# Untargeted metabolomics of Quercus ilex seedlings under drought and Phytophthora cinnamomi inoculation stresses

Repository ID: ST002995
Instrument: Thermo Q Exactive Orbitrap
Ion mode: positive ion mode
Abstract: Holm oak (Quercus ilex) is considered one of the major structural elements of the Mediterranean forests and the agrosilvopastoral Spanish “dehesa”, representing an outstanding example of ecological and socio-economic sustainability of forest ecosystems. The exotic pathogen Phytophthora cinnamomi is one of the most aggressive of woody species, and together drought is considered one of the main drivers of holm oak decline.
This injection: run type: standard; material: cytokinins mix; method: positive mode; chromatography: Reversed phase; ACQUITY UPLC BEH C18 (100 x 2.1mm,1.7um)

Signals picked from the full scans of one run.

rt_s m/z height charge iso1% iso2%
846 210.948 1.4e5 - - -
846 197.153 1.3e5 - - -
848 196.913 1.8e5 - - -
848 228.939 1.6e5 - - -
848 88.952 1.8e5 - - -
848 217.105 1.4e5 - - -
849 147.065 1.9e5 - - -
849 223.967 1.7e5 - - -
850 149.940 1.4e5 - - -
851 145.997 2.3e5 - - -
851 413.417 1.6e5 - - -
851 148.097 1.6e5 - - -
851 218.958 1.6e5 - - -
851 151.112 1.4e5 - - -
852 163.984 3.5e5 - - -
852 163.987 2.2e5 - - -
852 159.065 1.6e5 - - -
852 222.974 2.0e5 - - -
852 167.070 1.6e5 - - -
852 137.029 1.6e5 - - -
853 245.128 1.6e5 - - -
853 241.122 1.2e5 - - -
854 125.002 2.8e5 - - -
854 123.945 2.7e5 - - -
854 171.922 2.4e5 - - -
854 134.987 2.4e5 - - -
854 152.997 2.4e5 - - -
854 116.966 1.9e5 - - -
854 241.935 1.5e5 - - -
854 221.117 1.4e5 - - -
855 170.914 2.8e5 - - -
855 187.916 2.0e5 - - -
855 302.941 1.5e5 - - -
855 213.916 1.4e5 - - -
855 172.984 1.4e5 - - -
855 168.975 1.3e5 - - -
856 91.955 2.0e5 - - -
856 97.065 1.4e5 - - -
856 243.906 8.7e5 - - -
856 188.924 5.4e5 - - -
856 125.023 1.8e5 - - -
856 325.915 1.7e5 - - -
856 189.000 1.7e5 - - -
856 231.932 1.5e5 - - -
856 142.948 1.4e5 - - -
857 207.048 2.2e5 - - -
857 223.063 1.9e5 - - -
857 73.945 1.8e5 - - -
858 125.071 1.7e5 - - -
859 153.956 9.1e5 - - -
859 181.950 3.2e5 - - -
859 117.934 2.4e5 - - -
859 311.899 1.7e5 - - -
859 171.992 1.4e5 - - -
859 217.105 1.4e5 - - -
861 130.982 8.2e5 - - -
861 107.950 4.6e5 - - -
861 184.969 2.3e5 - - -
861 141.953 1.5e5 - - -
861 163.940 7.7e5 - - -
861 233.922 4.2e5 - - -
861 117.945 2.5e5 - - -
861 213.922 2.3e5 - - -
861 151.965 1.7e5 - - -
861 392.287 1.4e5 - - -
862 159.945 1.6e5 - - -
862 257.247 1.6e5 - - -
862 261.917 1.4e5 - - -
862 120.044 1.3e5 - - -
863 182.937 1.6e5 - - -
863 80.973 1.6e5 - - -
863 141.964 1.5e5 - - -
863 207.966 1.5e5 - - -
863 119.943 1.2e5 - - -
864 156.966 2.1e5 - - -
864 184.988 2.1e5 - - -
864 196.091 1.3e5 - - -
865 84.081 1.4e5 - - -
867 147.065 1.6e5 - - -
868 98.987 2.7e5 - - -
868 159.962 1.5e5 - - -
869 165.075 1.8e5 - - -
870 126.955 1.5e5 - - -
870 192.029 1.1e5 - - -
873 143.997 5.9e5 - - -
873 245.128 1.4e5 - - -
873 141.964 1.2e5 - - -
874 159.065 1.2e5 - - -
876 163.983 2.3e5 - - -
876 187.132 1.5e5 - - -
877 132.102 1.5e5 - - -
877 137.025 1.3e5 - - -
879 143.997 6.3e5 - - -
879 221.117 1.7e5 - - -
879 189.000 1.3e5 - - -
880 327.904 1.4e5 - - -
880 182.937 1.4e5 - - -
880 126.955 1.3e5 - - -
881 141.983 1.5e5 - - -
882 108.081 1.6e5 - - -
